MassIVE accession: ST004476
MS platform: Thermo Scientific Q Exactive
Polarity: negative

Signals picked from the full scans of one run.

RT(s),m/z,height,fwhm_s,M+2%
1037,813.015,5.0e5,4,-
1038,320.997,7.6e6,6,-
1038,403.000,5.6e6,7,7
1038,78.959,1.1e6,3,-
1038,582.981,6.0e5,6,-
1038,463.969,5.8e5,4,-
1038,182.013,1.8e6,44,-
1038,486.007,5.1e5,4,-
1038,140.965,2.5e6,2,-
1038,442.992,1.7e6,5,-
1038,508.964,1.3e6,5,-
1038,158.989,1.2e6,8,-
1038,590.967,1.2e6,5,-
1038,524.995,7.4e5,4,-
1038,505.471,5.6e5,2,-
1038,568.985,5.2e5,4,-
1039,142.996,6.6e6,16,-
1039,450.980,2.5e6,7,-
1039,494.969,6.4e5,8,-
1039,225.994,5.3e5,5,-
1039,471.985,5.3e5,5,-
1039,638.947,5.0e5,3,-
1039,119.017,7.1e6,3,-
1039,238.994,3.8e6,6,8
1039,360.989,2.7e6,6,11
1039,106.041,1.8e6,3,-
1039,89.024,1.2e6,3,-
1039,156.991,1.5e7,7,-
1039,78.959,1.5e6,2,-
1039,426.961,1.3e6,5,12
1039,166.983,7.4e5,4,-
1039,197.048,5.7e5,4,-
1040,278.986,2.3e6,6,6
1040,516.951,1.1e6,5,-
1040,100.986,6.6e5,3,-
1040,468.945,5.2e5,5,-
1040,196.983,6.8e5,6,-
1040,368.976,3.7e6,7,-
1041,106.041,2.7e6,1,-
1041,344.958,1.2e6,6,9
